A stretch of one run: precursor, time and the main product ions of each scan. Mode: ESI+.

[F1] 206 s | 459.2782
-----
99.0898 = 137
113.0911 = 186
129.1002 = 524
130.1022 = 222
133.0861 = 1000
136.0746 = 317
148.0862 = 135
155.0805 = 182
159.1125 = 176
177.1118 = 785
182.1274 = 145
183.1439 = 184
207.0763 = 141
209.1077 = 190
211.1369 = 209
215.1396 = 220
227.1076 = 135
240.1331 = 155
241.1340 = 193
242.1156 = 141
247.1137 = 135
254.1550 = 172
255.1354 = 153
259.0982 = 162
262.8553 = 135
291.1349 = 157
303.1543 = 170
335.6962 = 141
354.1903 = 157
357.2192 = 139
366.1559 = 137
402.2363 = 207
424.2590 = 137
426.7373 = 141
429.2581 = 178
438.2581 = 170
-----

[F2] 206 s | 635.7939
-----
103.0538 = 193
120.0803 = 1000
121.0831 = 195
129.0699 = 164
129.1007 = 332
136.0738 = 139
157.0927 = 142
158.0934 = 202
173.0930 = 178
183.1133 = 201
187.1080 = 164
207.1085 = 250
214.0865 = 165
215.1113 = 166
216.1316 = 144
235.1042 = 155
237.0352 = 135
244.1288 = 145
256.1260 = 203
273.1241 = 137
276.1342 = 175
285.1133 = 196
304.1240 = 212
343.1682 = 174
345.1512 = 144
363.1693 = 175
397.1536 = 183
400.1982 = 161
416.2820 = 151
417.2192 = 172
432.1899 = 158
487.2298 = 212
504.2468 = 384
531.2508 = 169
576.3190 = 135
584.2504 = 161
-----

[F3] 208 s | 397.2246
-----
103.0584 = 177
108.0481 = 227
113.0840 = 232
115.9602 = 815
120.0807 = 1000
125.9483 = 220
129.1019 = 220
133.9674 = 225
147.1102 = 397
156.0142 = 336
159.9816 = 241
171.1118 = 345
173.1278 = 196
178.1683 = 173
181.0994 = 418
199.1045 = 196
207.1109 = 442
208.0070 = 170
212.0052 = 175
213.1256 = 291
230.1490 = 234
230.1844 = 189
231.1250 = 248
248.1617 = 648
282.1417 = 314
289.7798 = 189
290.9289 = 239
292.9850 = 229
298.9693 = 177
303.6806 = 187
308.9791 = 192
347.1738 = 177
349.2007 = 206
373.9618 = 258
384.2254 = 187
393.9654 = 234
-----

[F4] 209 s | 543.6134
-----
116.0716 = 136
127.0502 = 162
129.1022 = 599
145.0616 = 156
159.0728 = 133
161.0885 = 282
167.0804 = 154
171.0755 = 152
173.0564 = 331
183.1134 = 208
184.1105 = 135
185.0914 = 647
195.0789 = 155
201.1216 = 264
213.0862 = 771
226.1532 = 1000
227.1574 = 173
238.1198 = 143
240.1332 = 238
246.1797 = 212
256.1617 = 155
258.1493 = 142
284.1204 = 855
286.1385 = 146
303.1122 = 238
314.1330 = 144
325.2193 = 263
326.0949 = 143
355.1952 = 236
365.1448 = 226
380.1942 = 134
383.1902 = 294
436.1853 = 168
471.3265 = 466
496.2849 = 166
497.2220 = 234
-----

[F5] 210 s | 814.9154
-----
129.1018 = 903
156.0121 = 379
173.0564 = 472
181.0977 = 424
183.1107 = 485
189.0841 = 333
201.1243 = 932
213.0918 = 463
226.1532 = 877
229.0806 = 453
246.1792 = 576
284.1198 = 485
284.1541 = 492
286.1369 = 586
292.1171 = 343
298.1036 = 340
327.1552 = 689
342.1708 = 424
355.1606 = 527
373.1691 = 922
383.1938 = 463
438.1996 = 369
456.2040 = 673
457.2125 = 346
470.2214 = 340
471.3274 = 825
475.2149 = 356
578.3119 = 751
578.8091 = 489
622.0213 = 553
628.7905 = 337
628.8376 = 366
642.3937 = 1000
685.2808 = 375
773.4329 = 543
814.9124 = 896
-----

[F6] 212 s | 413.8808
-----
93.0438 = 174
110.0709 = 1000
123.0552 = 142
129.1015 = 675
130.1079 = 172
131.0800 = 143
136.0729 = 183
143.1181 = 283
151.0870 = 146
156.0130 = 332
157.0608 = 912
166.0579 = 213
175.0691 = 236
178.1345 = 167
181.1083 = 465
183.1100 = 151
187.1031 = 191
187.1254 = 112
192.0762 = 319
196.0680 = 120
203.0624 = 155
204.1333 = 233
209.1017 = 484
219.0934 = 135
223.1530 = 296
232.0911 = 120
235.1160 = 184
235.1523 = 126
249.0936 = 146
249.1676 = 135
256.1281 = 123
285.1670 = 125
322.1793 = 174
343.1556 = 222
348.1649 = 152
366.1891 = 115
-----

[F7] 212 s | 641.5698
-----
120.0798 = 172
129.1019 = 900
136.0747 = 194
172.1060 = 221
183.1473 = 184
195.1062 = 186
198.1220 = 356
199.1075 = 252
216.1309 = 863
226.1173 = 405
226.1518 = 229
227.1027 = 278
227.1349 = 209
230.1512 = 172
240.1298 = 186
254.1529 = 227
256.1646 = 368
285.0289 = 196
297.1877 = 313
299.1355 = 229
315.2029 = 1000
316.2146 = 200
325.1832 = 180
345.1825 = 194
355.1909 = 180
359.1657 = 184
364.9395 = 243
480.7101 = 256
499.2606 = 188
512.3117 = 213
516.2438 = 215
583.3536 = 184
593.3405 = 196
602.0176 = 200
603.2382 = 203
612.3474 = 188
-----

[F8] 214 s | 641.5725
-----
115.0859 = 157
129.1018 = 1000
130.1047 = 231
147.1086 = 170
155.0826 = 178
169.1318 = 160
172.0751 = 157
177.1020 = 178
181.1012 = 162
198.1225 = 335
199.1056 = 382
201.1139 = 168
210.1589 = 160
216.1332 = 993
217.1412 = 236
226.1177 = 603
227.1024 = 385
230.1489 = 201
248.1438 = 157
256.1652 = 543
269.1211 = 160
279.1757 = 165
280.1661 = 189
287.2031 = 315
292.0851 = 160
297.1904 = 302
315.1986 = 960
316.1957 = 255
363.1670 = 167
371.1736 = 175
429.2797 = 242
431.1791 = 175
498.2628 = 329
575.8244 = 171
593.3381 = 234
602.0166 = 161
-----

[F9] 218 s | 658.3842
-----
110.0720 = 165
115.0849 = 99
129.1048 = 279
136.0742 = 215
147.0772 = 117
182.1193 = 100
199.1068 = 100
214.1188 = 110
219.1523 = 133
225.1244 = 127
225.1695 = 139
227.0968 = 110
230.1441 = 104
240.1354 = 197
243.1348 = 182
253.1637 = 372
254.1687 = 241
260.1643 = 139
270.1039 = 129
283.1402 = 128
301.1404 = 117
359.1491 = 113
371.2365 = 128
391.1353 = 112
399.2315 = 257
400.2356 = 176
471.1959 = 131
485.3303 = 124
525.2827 = 106
529.3364 = 118
563.2319 = 118
581.3325 = 125
628.3418 = 112
642.3152 = 104
648.9772 = 110
658.3848 = 1000
-----

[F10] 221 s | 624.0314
-----
477.9875 = 45
540.0039 = 122
622.0289 = 1000
-----

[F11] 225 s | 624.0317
-----
477.9875 = 44
540.0050 = 104
558.0147 = 40
622.0287 = 1000
-----

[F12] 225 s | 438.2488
-----
110.0712 = 1000
120.0819 = 153
129.1016 = 458
130.1068 = 108
136.0781 = 233
141.0663 = 91
143.1168 = 113
157.0958 = 109
157.1318 = 101
158.0909 = 227
164.0828 = 93
169.0598 = 143
171.1121 = 182
171.1475 = 240
181.1056 = 152
186.0873 = 388
192.0767 = 89
199.1432 = 196
209.1028 = 317
228.1339 = 190
248.1507 = 80
257.1225 = 140
266.1597 = 282
267.1616 = 99
274.1651 = 72
276.1472 = 85
280.1300 = 76
284.1715 = 86
299.1684 = 124
299.2061 = 77
310.1771 = 125
311.1800 = 74
322.1860 = 80
368.1881 = 99
370.2149 = 81
393.2294 = 76
-----

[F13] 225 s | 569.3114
-----
113.0673 = 13
114.0924 = 18
120.0774 = 34
129.1013 = 38
136.0726 = 25
147.1133 = 16
153.0980 = 12
156.0725 = 14
159.1178 = 13
171.1103 = 13
171.1389 = 13
173.1272 = 18
185.1578 = 18
186.0894 = 14
197.1245 = 12
213.0824 = 18
223.1513 = 13
224.1060 = 16
226.1226 = 12
240.1313 = 21
258.1479 = 15
294.1885 = 14
295.1883 = 11
324.1753 = 13
357.2047 = 16
377.7213 = 12
394.2552 = 11
395.2307 = 12
435.3304 = 13
466.2601 = 19
471.2091 = 12
490.0134 = 12
490.2318 = 13
496.2871 = 13
558.0437 = 11
569.3111 = 1000
-----

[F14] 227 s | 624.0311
-----
477.9880 = 40
540.0046 = 113
622.0287 = 1000
-----

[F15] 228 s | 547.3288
-----
110.0704 = 292
120.0808 = 170
129.1027 = 556
133.0846 = 1000
136.0744 = 315
138.1268 = 207
140.0671 = 190
141.0630 = 208
141.1041 = 174
148.0806 = 176
153.0993 = 179
156.0741 = 250
169.0935 = 170
171.1116 = 179
175.1209 = 177
177.1113 = 339
181.1015 = 167
186.1227 = 217
187.1388 = 208
197.1255 = 254
203.0936 = 187
207.1131 = 161
212.1017 = 225
213.0837 = 192
226.1129 = 259
230.1527 = 158
231.0386 = 168
231.0970 = 212
236.1424 = 177
240.1313 = 290
244.1261 = 205
268.1234 = 205
325.1530 = 168
325.2166 = 161
484.1683 = 158
520.7613 = 181
-----

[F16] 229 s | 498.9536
-----
110.0740 = 463
111.0757 = 75
129.1049 = 298
132.1037 = 365
145.0982 = 149
153.1036 = 74
155.1195 = 99
164.1206 = 114
166.0647 = 544
167.0652 = 75
167.1204 = 122
173.0942 = 81
178.1369 = 97
199.1118 = 212
201.1279 = 86
203.1431 = 133
209.1426 = 389
220.1115 = 365
221.1129 = 94
223.1577 = 140
227.1065 = 267
228.1080 = 83
237.1385 = 1000
238.1423 = 147
240.1391 = 129
251.1547 = 164
290.1663 = 113
328.1577 = 78
350.2241 = 268
351.2249 = 76
352.2048 = 172
356.1555 = 161
373.1726 = 92
380.1971 = 96
451.2747 = 206
457.2069 = 89
-----

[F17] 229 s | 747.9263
-----
102.0562 = 482
110.0725 = 241
129.0666 = 210
129.1050 = 468
155.0843 = 186
166.0636 = 609
181.0651 = 318
187.0745 = 183
199.1104 = 226
209.1414 = 335
217.0833 = 251
220.1119 = 151
223.1630 = 140
227.0694 = 229
227.1048 = 227
230.1574 = 173
231.0981 = 156
231.1557 = 147
237.1397 = 1000
238.1360 = 182
239.1478 = 151
241.0869 = 378
245.0819 = 232
251.1529 = 204
258.1069 = 152
258.1495 = 168
259.0950 = 146
284.0957 = 148
328.1146 = 138
350.2244 = 369
380.1961 = 137
389.2166 = 141
451.2756 = 332
496.1889 = 140
582.3232 = 169
747.9273 = 268
-----

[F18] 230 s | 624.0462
-----
540.0165 = 108
622.0433 = 1000
-----

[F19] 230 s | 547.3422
-----
103.0547 = 200
110.0754 = 183
120.0828 = 369
129.1053 = 1000
130.1070 = 189
132.0867 = 193
141.1078 = 287
143.1233 = 265
144.0699 = 281
155.0815 = 157
169.1380 = 196
184.0709 = 191
195.1175 = 224
200.1394 = 177
207.1209 = 191
209.0931 = 187
213.1306 = 228
217.0842 = 238
228.1364 = 175
229.1323 = 228
230.1164 = 181
240.1388 = 232
271.1502 = 163
280.1629 = 157
286.1384 = 155
308.1733 = 171
327.2115 = 153
341.1696 = 202
395.1945 = 157
423.0798 = 157
429.1609 = 157
443.7323 = 169
456.2215 = 175
458.2363 = 198
469.2113 = 153
505.7683 = 202
-----

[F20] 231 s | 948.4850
-----
129.1059 = 175
133.0610 = 189
147.0818 = 83
159.0800 = 110
169.0971 = 86
171.1166 = 95
187.0737 = 133
217.0862 = 140
225.1360 = 78
227.0707 = 516
230.1564 = 84
245.0811 = 335
246.0819 = 116
287.1093 = 92
288.1252 = 221
298.1095 = 140
298.1414 = 116
301.1589 = 127
316.1190 = 1000
317.1233 = 128
319.1089 = 80
369.1505 = 88
373.1512 = 101
387.1588 = 709
388.1559 = 233
393.2072 = 100
486.2227 = 182
487.2323 = 107
500.2091 = 78
502.1927 = 102
571.2441 = 86
622.0498 = 122
703.3246 = 88
739.3386 = 84
830.4471 = 84
944.9542 = 101
-----

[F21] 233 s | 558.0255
-----
102.0536 = 96
110.0713 = 720
111.0748 = 111
116.0680 = 97
120.0789 = 325
129.1024 = 207
130.0860 = 117
136.0740 = 469
148.0579 = 111
166.0581 = 175
167.0931 = 149
169.1374 = 126
171.0740 = 107
174.0898 = 154
189.0740 = 97
192.1009 = 231
195.0876 = 225
199.1117 = 100
204.1330 = 202
207.1219 = 209
212.1144 = 118
217.0687 = 126
225.0965 = 116
235.1179 = 163
237.1220 = 1000
238.1215 = 107
240.1326 = 133
243.1316 = 103
258.1453 = 104
265.1151 = 161
283.1433 = 122
296.1969 = 134
398.2139 = 125
400.1664 = 125
401.1601 = 127
497.2225 = 97
-----

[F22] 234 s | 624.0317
-----
477.9872 = 50
540.0053 = 121
622.0286 = 1000
-----

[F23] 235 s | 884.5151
-----
129.0992 = 768
171.1505 = 278
185.1301 = 314
186.0841 = 477
187.0706 = 303
199.1040 = 490
199.1487 = 311
203.1351 = 316
216.1317 = 334
226.1171 = 296
227.1035 = 306
228.1366 = 334
257.1224 = 502
258.1296 = 367
259.0840 = 268
269.1217 = 362
270.1775 = 288
299.1667 = 347
315.2003 = 380
327.2034 = 533
370.1749 = 309
398.2372 = 324
398.2711 = 472
413.2080 = 268
426.2696 = 758
467.2169 = 301
497.3040 = 1000
567.2928 = 337
597.3267 = 334
611.3515 = 357
665.3588 = 271
682.3933 = 936
683.3876 = 288
686.3778 = 309
795.4707 = 462
884.5173 = 775
-----

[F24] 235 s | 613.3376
-----
110.0703 = 37
116.0353 = 36
120.0793 = 60
129.1030 = 39
130.0492 = 37
136.0749 = 61
155.0804 = 109
155.1140 = 36
159.0752 = 36
167.1184 = 36
169.1286 = 43
187.1036 = 39
189.0852 = 43
199.1133 = 36
201.0890 = 45
211.1395 = 35
213.0832 = 66
217.0809 = 47
226.1128 = 43
240.0685 = 31
247.0806 = 32
254.1975 = 40
257.1529 = 33
258.1537 = 39
275.1147 = 43
313.2156 = 46
340.1750 = 32
359.0703 = 34
472.1417 = 35
475.7291 = 37
489.4356 = 33
492.7658 = 31
541.7439 = 34
564.3139 = 40
604.9953 = 35
613.3368 = 1000
-----

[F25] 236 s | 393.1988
-----
103.0535 = 185
104.0556 = 74
110.0710 = 763
111.0719 = 80
120.0806 = 1000
121.0850 = 82
122.0696 = 112
129.1015 = 61
130.0645 = 65
130.0852 = 115
136.0743 = 71
162.1014 = 93
166.0597 = 130
179.0887 = 71
183.1115 = 71
195.0853 = 81
197.1029 = 76
207.1228 = 96
207.1535 = 73
212.1162 = 80
225.0962 = 90
233.1675 = 104
235.1149 = 294
239.0808 = 65
257.1386 = 81
263.1014 = 75
282.1173 = 65
283.1169 = 69
285.1302 = 214
307.1307 = 73
311.1724 = 63
327.1560 = 74
329.1742 = 76
347.1852 = 73
369.1555 = 76
373.9679 = 80
-----

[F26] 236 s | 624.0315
-----
477.9876 = 48
540.0043 = 112
622.0289 = 1000
-----

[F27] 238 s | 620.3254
-----
129.1030 = 48
248.9786 = 42
269.9364 = 48
289.9412 = 71
290.9274 = 47
331.9521 = 84
333.9492 = 48
351.9579 = 73
373.9626 = 53
393.9692 = 248
413.9745 = 125
415.9713 = 126
455.9843 = 177
457.9832 = 64
475.9915 = 205
477.9882 = 382
540.0045 = 1000
541.0047 = 82
558.0143 = 333
559.0150 = 47
-----

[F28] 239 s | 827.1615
-----
116.0755 = 134
129.1019 = 1000
136.0746 = 213
141.0647 = 140
147.1102 = 140
155.0824 = 292
159.0710 = 194
169.1326 = 385
185.0899 = 146
197.1244 = 145
198.1291 = 142
201.1241 = 136
210.1587 = 191
213.0867 = 191
226.1170 = 506
227.1023 = 200
230.1508 = 293
231.0416 = 137
237.1217 = 219
244.1273 = 168
268.1310 = 137
312.1555 = 254
370.7022 = 142
385.6862 = 155
393.2122 = 246
433.2290 = 163
438.2284 = 196
473.2106 = 138
492.2826 = 578
494.2884 = 148
547.2794 = 149
569.2532 = 169
646.3563 = 154
674.3846 = 157
740.3909 = 232
755.3853 = 247
-----

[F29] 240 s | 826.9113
-----
120.0799 = 242
129.1021 = 1000
136.0753 = 271
141.1022 = 125
147.1122 = 139
167.0788 = 194
169.1317 = 238
183.1460 = 143
197.1272 = 205
198.1312 = 121
199.1068 = 165
213.0840 = 122
226.1176 = 218
227.1021 = 301
230.1483 = 215
231.0423 = 135
237.1213 = 143
240.1308 = 281
244.1287 = 251
258.1491 = 149
265.1198 = 129
268.1322 = 161
283.1387 = 133
290.1446 = 130
344.1739 = 125
357.1517 = 123
370.6985 = 148
492.2794 = 336
493.2827 = 161
526.7615 = 122
531.2700 = 135
547.2855 = 277
688.4033 = 131
740.3907 = 236
741.4067 = 202
779.3972 = 125
-----

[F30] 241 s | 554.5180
-----
103.0564 = 233
110.0708 = 548
120.0806 = 1000
129.1027 = 529
130.0487 = 921
131.0562 = 190
136.0874 = 250
147.0765 = 512
159.1098 = 204
171.1126 = 336
177.0348 = 219
181.0603 = 196
183.1491 = 192
186.1237 = 192
187.0695 = 258
199.1069 = 237
200.1341 = 210
209.0999 = 348
211.0184 = 248
213.0849 = 225
217.0901 = 302
221.1273 = 185
229.1198 = 210
231.0443 = 325
235.0181 = 202
240.1294 = 233
246.1441 = 194
249.1243 = 336
254.1464 = 212
257.1118 = 214
265.0318 = 192
276.1352 = 202
322.1832 = 206
339.2014 = 202
402.1723 = 225
488.2136 = 256
-----

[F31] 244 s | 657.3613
-----
102.0579 = 46
110.0708 = 84
129.1007 = 104
136.0693 = 58
143.0837 = 73
152.0715 = 48
171.1145 = 64
174.0899 = 56
185.0892 = 62
185.1648 = 59
192.1068 = 50
197.1233 = 82
203.0649 = 83
229.1871 = 46
235.0622 = 54
237.1221 = 61
241.1237 = 47
244.0950 = 51
245.1987 = 47
289.0424 = 47
295.1335 = 64
329.2085 = 47
349.1697 = 48
357.1381 = 73
363.1744 = 55
376.1813 = 47
387.1592 = 55
390.2002 = 48
419.2802 = 65
489.6640 = 52
540.3056 = 47
547.2740 = 64
548.6497 = 52
551.9698 = 52
655.2614 = 48
657.3652 = 1000
-----

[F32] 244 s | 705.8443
-----
110.0710 = 444
120.0829 = 205
129.1019 = 700
136.0744 = 212
141.0646 = 212
143.1165 = 245
171.1114 = 245
175.0695 = 187
190.0857 = 196
199.1059 = 338
201.1253 = 273
207.1140 = 371
209.0976 = 336
214.1535 = 187
216.0974 = 246
230.1508 = 189
239.1698 = 182
244.1288 = 182
254.1166 = 201
258.1077 = 354
259.1116 = 193
285.1556 = 266
286.1392 = 1000
308.1731 = 322
352.1634 = 275
357.1755 = 261
399.2263 = 180
425.2462 = 194
426.2388 = 182
448.2765 = 212
485.1959 = 399
538.2146 = 203
549.2676 = 230
556.2400 = 230
557.2385 = 201
613.7437 = 183
-----

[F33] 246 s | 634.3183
-----
110.0672 = 231
120.0798 = 1000
129.1009 = 428
130.1044 = 224
136.0737 = 290
155.0801 = 180
159.0916 = 259
171.1141 = 149
175.1169 = 163
182.0764 = 163
183.0782 = 213
185.0909 = 170
186.1260 = 159
187.0709 = 301
195.0775 = 337
203.1211 = 199
213.0879 = 194
215.1365 = 163
226.1135 = 205
226.1544 = 145
235.1043 = 255
242.1530 = 217
249.1216 = 337
277.1189 = 264
283.1353 = 206
284.1225 = 250
316.1429 = 157
320.1182 = 149
341.1912 = 222
356.1968 = 154
365.1470 = 184
383.1871 = 220
384.1847 = 178
473.2713 = 147
514.6193 = 159
545.7668 = 154
-----

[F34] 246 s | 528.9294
-----
69.0333 = 201
93.0425 = 194
110.0703 = 1000
112.0475 = 288
120.0827 = 326
129.1029 = 990
131.0903 = 273
147.1121 = 223
163.1047 = 187
166.0593 = 247
167.0626 = 189
169.0932 = 321
175.1198 = 355
183.1156 = 278
187.1058 = 283
193.0998 = 233
207.1229 = 216
217.1288 = 237
235.1164 = 482
240.1268 = 216
246.0804 = 245
246.1800 = 252
247.1354 = 194
251.1528 = 206
257.1378 = 216
270.1595 = 182
284.0927 = 192
359.1642 = 182
384.2392 = 199
397.6817 = 304
400.1578 = 201
403.2653 = 201
410.3253 = 199
448.9796 = 204
469.2175 = 288
498.2255 = 218
-----

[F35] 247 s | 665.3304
-----
95.0576 = 80
110.0713 = 89
129.1018 = 244
130.0530 = 101
136.0762 = 177
143.0811 = 84
155.0806 = 90
161.0923 = 84
167.0804 = 116
177.0300 = 98
183.1471 = 93
192.1002 = 91
197.1269 = 107
201.1244 = 119
226.1145 = 102
227.0999 = 105
230.1493 = 181
233.1277 = 93
237.1235 = 153
265.1168 = 105
281.1758 = 89
296.2022 = 87
301.1540 = 92
312.1505 = 86
330.7054 = 91
341.1784 = 95
378.1944 = 240
426.2647 = 117
440.2162 = 87
474.2729 = 148
492.2810 = 174
540.0068 = 97
601.3204 = 113
622.0275 = 1000
623.0286 = 257
660.3655 = 92
-----

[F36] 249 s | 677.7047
-----
110.0707 = 280
112.0409 = 335
129.1044 = 383
132.1025 = 193
141.1041 = 244
166.0581 = 217
166.0867 = 166
183.1496 = 169
199.1043 = 166
207.1241 = 229
223.1490 = 139
226.0823 = 1000
226.1170 = 136
235.1166 = 579
244.0908 = 551
248.1496 = 136
256.1274 = 155
258.0947 = 146
266.1579 = 263
267.1640 = 155
268.1217 = 190
284.1198 = 173
315.1658 = 535
337.1858 = 177
343.1618 = 209
357.2460 = 162
363.2100 = 247
388.2603 = 139
456.2521 = 149
468.2750 = 147
519.8014 = 419
520.2913 = 206
536.2801 = 164
537.2791 = 151
632.3425 = 189
650.3559 = 273
-----

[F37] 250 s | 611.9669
-----
110.0700 = 528
120.0799 = 638
129.1043 = 122
130.0855 = 182
136.0744 = 442
147.1134 = 178
159.1125 = 132
163.0981 = 103
166.0614 = 251
173.1256 = 149
182.1303 = 101
183.1482 = 285
184.1500 = 121
187.1081 = 122
192.1014 = 186
193.0956 = 113
211.1426 = 799
212.1450 = 137
215.1380 = 137
225.0972 = 119
235.1181 = 343
237.1221 = 1000
238.1225 = 244
265.1162 = 212
284.1596 = 162
285.1344 = 231
310.2124 = 549
311.2150 = 107
379.2321 = 121
382.1552 = 153
397.2497 = 234
425.2723 = 141
441.2007 = 124
485.2260 = 100
496.3095 = 212
497.2112 = 114
-----

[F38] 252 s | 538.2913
-----
102.0579 = 312
110.0708 = 237
120.0795 = 323
129.1012 = 807
130.0482 = 492
136.0715 = 314
141.1032 = 271
155.0808 = 252
157.1334 = 417
159.0767 = 437
169.0967 = 381
186.1224 = 665
187.0681 = 531
197.1012 = 239
201.0892 = 237
209.1064 = 234
214.1178 = 510
226.1155 = 318
227.1039 = 262
238.1612 = 239
244.0919 = 387
245.0804 = 288
258.1017 = 303
267.1773 = 314
271.1800 = 308
315.1276 = 303
339.2059 = 325
345.2228 = 1000
354.2070 = 262
355.1576 = 239
382.2019 = 243
399.2329 = 402
416.2564 = 275
458.3048 = 421
469.3111 = 295
529.3484 = 469
-----

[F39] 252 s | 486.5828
-----
104.0593 = 75
110.0710 = 376
115.0476 = 69
120.0798 = 1000
121.0836 = 115
129.1023 = 343
132.0754 = 59
143.1170 = 61
166.0612 = 84
167.0896 = 59
181.1078 = 78
185.0892 = 109
187.1078 = 99
191.1176 = 225
195.0804 = 66
200.1398 = 72
203.0657 = 135
204.1327 = 229
209.1019 = 148
210.1101 = 61
214.1190 = 63
219.1113 = 62
223.1542 = 110
230.0788 = 74
235.1233 = 67
251.1523 = 130
260.0859 = 146
317.2153 = 68
322.1800 = 68
345.1761 = 70
348.1603 = 103
366.1739 = 115
377.1537 = 78
436.2214 = 64
437.2133 = 120
480.2105 = 86
-----

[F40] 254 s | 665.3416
-----
129.1019 = 122
136.0775 = 129
152.0567 = 82
156.0769 = 65
158.9749 = 70
173.1301 = 103
183.1477 = 100
191.0957 = 67
197.0882 = 81
197.1253 = 130
200.0995 = 79
209.0891 = 67
211.1471 = 88
214.1153 = 84
235.1173 = 84
246.0791 = 92
256.1404 = 70
284.1389 = 70
306.1440 = 66
329.1005 = 67
332.1474 = 68
392.7135 = 65
403.1918 = 91
440.2622 = 65
474.7366 = 103
482.7795 = 66
487.3401 = 67
499.7621 = 100
504.2603 = 77
510.6006 = 68
540.0118 = 121
558.0217 = 84
578.0067 = 65
602.0378 = 79
622.0262 = 1000
623.0309 = 93
-----

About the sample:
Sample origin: Homo sapiens
MS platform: maXis
Study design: Human gastrointestinal mucosal biopsies and stool were profiled by untargeted LC-MS metabolomics. Aqueous and organic extraction fractions were measured separately.
Material: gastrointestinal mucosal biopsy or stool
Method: aqueous extract, maXis
Project: Human dataset
